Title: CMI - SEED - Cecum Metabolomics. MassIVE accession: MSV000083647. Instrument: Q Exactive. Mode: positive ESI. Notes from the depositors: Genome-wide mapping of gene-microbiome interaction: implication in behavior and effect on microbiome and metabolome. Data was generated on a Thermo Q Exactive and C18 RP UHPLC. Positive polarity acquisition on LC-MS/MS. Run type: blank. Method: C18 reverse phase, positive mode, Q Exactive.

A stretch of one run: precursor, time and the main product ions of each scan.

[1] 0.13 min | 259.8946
{"msms": [[54.9742, 28], [72.9373, 30], [90.9803, 29], [111.0894, 176], [116.9957, 180], [117.9796, 250], [119.0112, 126], [119.9756, 37], [137.0218, 38], [143.0114, 58], [145.0273, 170], [147.0222, 46], [170.9031, 29], [175.0491, 155], [191.0325, 999], [192.0352, 138], [193.0284, 246], [197.8913, 64], [201.0143, 62], [203.0301, 134], [208.8831, 172], [210.9983, 39], [213.0145, 167], [215.9022, 46], [226.8936, 183], [231.9017, 35], [235.8729, 30], [236.8792, 240], [239.8292, 33], [253.8818, 35], [254.8882, 141]]}

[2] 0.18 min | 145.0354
{"msms": [[84.9598, 196], [97.0077, 64], [102.9705, 44], [104.0088, 41], [121.9662, 145], [122.0193, 999]]}

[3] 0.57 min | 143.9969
{"msms": [[78.9972, 55], [84.9598, 999], [97.0076, 150], [102.0132, 23], [102.9702, 171], [120.0237, 462], [120.9809, 20], [121.9663, 64], [122.0192, 555]]}

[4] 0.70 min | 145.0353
{"msms": [[84.9598, 156], [97.0076, 78], [104.0086, 31], [121.9663, 109], [122.0192, 999]]}

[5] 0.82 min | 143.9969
{"msms": [[78.9974, 45], [84.9598, 999], [97.0077, 139], [102.0132, 46], [102.9701, 179], [120.0236, 429], [120.9812, 44], [121.9664, 65], [122.0192, 570]]}

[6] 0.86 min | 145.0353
{"msms": [[84.9597, 200], [97.0076, 68], [121.9660, 112], [122.0192, 999]]}

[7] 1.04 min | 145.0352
{"msms": [[84.9598, 150], [97.0078, 96], [121.9661, 126], [122.0192, 999]]}

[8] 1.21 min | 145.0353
{"msms": [[84.9598, 167], [97.0076, 103], [104.0087, 34], [121.9659, 118], [122.0192, 999]]}

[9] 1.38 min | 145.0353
{"msms": [[84.9599, 137], [97.0080, 76], [104.0092, 39], [121.9659, 105], [122.0192, 999]]}

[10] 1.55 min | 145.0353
{"msms": [[84.9598, 168], [97.0076, 65], [102.9702, 21], [104.0086, 52], [121.9659, 121], [122.0192, 999]]}

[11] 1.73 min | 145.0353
{"msms": [[84.9598, 126], [97.0078, 83], [121.9660, 145], [122.0192, 999]]}

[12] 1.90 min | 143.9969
{"msms": [[60.9581, 28], [60.9869, 28], [62.9295, 105], [78.9972, 56], [84.9598, 860], [97.0075, 247], [102.0129, 73], [102.9702, 121], [103.9557, 62], [104.0085, 22], [120.0235, 727], [121.0272, 22], [121.9661, 603], [122.0192, 999]]}

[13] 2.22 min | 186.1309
{"msms": [[61.0109, 534], [64.0630, 78], [75.0267, 124], [79.0212, 711], [85.0814, 86], [88.0217, 231], [93.0370, 658], [95.0160, 483], [107.0528, 126], [120.9649, 139], [122.9646, 380], [145.1039, 239], [163.1150, 999], [180.0045, 130], [186.1284, 210]]}

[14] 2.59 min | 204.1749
{"msms": [[72.9373, 77], [90.9477, 25], [112.9668, 23], [113.9638, 999], [131.9743, 382], [154.9903, 88], [204.1749, 113]]}

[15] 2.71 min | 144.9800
{"msms": [[62.9295, 186], [103.9556, 126], [121.9662, 999], [144.9822, 44]]}

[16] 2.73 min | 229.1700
{"msms": [[68.0629, 34], [91.8633, 41], [125.1405, 40], [169.9973, 43], [229.1700, 999]]}

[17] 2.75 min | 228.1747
{"msms": [[59.2573, 56], [60.6711, 62], [64.4795, 64], [66.7946, 55], [67.7523, 65], [76.8255, 70], [104.8187, 72], [161.4751, 89], [228.1754, 999]]}

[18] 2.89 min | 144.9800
{"msms": [[62.9295, 186], [103.9557, 130], [121.9662, 999], [144.9822, 44]]}

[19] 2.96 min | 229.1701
{"msms": [[123.9270, 67], [128.9960, 63], [212.0654, 90], [229.1700, 999]]}

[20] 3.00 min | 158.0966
{"msms": [[102.0913, 91], [117.9595, 110], [158.0966, 999]]}

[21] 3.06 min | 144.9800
{"msms": [[62.9295, 184], [103.9556, 138], [121.9662, 999], [144.9824, 49]]}

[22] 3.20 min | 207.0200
{"msms": [[54.9643, 20], [83.9593, 24], [115.9641, 999], [116.9716, 34], [133.9744, 271], [165.9911, 58], [184.0014, 123]]}

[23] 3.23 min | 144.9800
{"msms": [[62.9294, 165], [103.9555, 138], [120.9646, 23], [121.9661, 999], [144.9823, 50]]}

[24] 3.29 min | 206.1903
{"msms": [[115.9641, 469], [116.9724, 17], [124.8416, 12], [133.9747, 117], [148.1121, 12], [165.9907, 19], [184.0017, 53], [206.1904, 999]]}

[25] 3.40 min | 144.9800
{"msms": [[62.9294, 189], [103.9555, 100], [120.9649, 36], [121.9661, 999], [144.9823, 35]]}

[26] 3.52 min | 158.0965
{"msms": [[102.0916, 44], [117.9600, 132], [158.0964, 999]]}

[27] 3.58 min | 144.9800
{"msms": [[62.9295, 182], [103.9555, 150], [120.9649, 29], [121.9661, 999], [144.9822, 38]]}

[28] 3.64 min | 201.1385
{"msms": [[50.9058, 16], [117.9597, 39], [177.9823, 25], [201.1383, 999]]}

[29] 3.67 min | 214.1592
{"msms": [[131.9295, 117], [149.9403, 394], [189.8098, 54], [214.1588, 999]]}

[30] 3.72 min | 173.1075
{"msms": [[55.0466, 24], [84.8935, 29], [87.0190, 42], [123.1235, 30], [149.9401, 42], [173.1063, 999]]}

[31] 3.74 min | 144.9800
{"msms": [[62.9295, 185], [103.9556, 121], [121.9661, 999], [144.9821, 36]]}

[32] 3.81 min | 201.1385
{"msms": [[84.9033, 22], [117.9599, 32], [201.1382, 999]]}

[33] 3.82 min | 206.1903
{"msms": [[90.0426, 10], [115.9640, 517], [133.9743, 151], [165.9914, 22], [184.0011, 45], [206.1903, 999]]}

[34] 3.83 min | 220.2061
{"msms": [[62.9476, 27], [63.9271, 22], [120.1208, 29], [143.8126, 27], [156.9698, 105], [201.0896, 33], [220.2059, 999]]}

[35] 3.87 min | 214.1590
{"msms": [[53.9905, 52], [58.9513, 49], [131.9297, 99], [149.9406, 308], [155.1590, 58], [176.8067, 61], [214.1590, 999]]}

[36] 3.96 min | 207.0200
{"msms": [[115.9641, 999], [133.9746, 249], [156.9908, 40], [165.9919, 47], [184.0016, 109]]}

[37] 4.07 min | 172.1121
{"msms": [[72.0446, 99], [87.0190, 38], [89.0708, 103], [116.9718, 84], [172.1120, 999]]}

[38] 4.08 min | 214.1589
{"msms": [[102.6755, 50], [116.4809, 62], [132.5550, 58], [135.2027, 62], [140.0486, 54], [149.9406, 283], [214.1592, 999]]}

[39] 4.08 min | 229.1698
{"msms": [[51.0714, 47], [101.8579, 62], [229.1696, 999]]}

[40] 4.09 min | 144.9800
{"msms": [[62.9294, 187], [103.9556, 131], [121.9662, 999], [144.9823, 39]]}
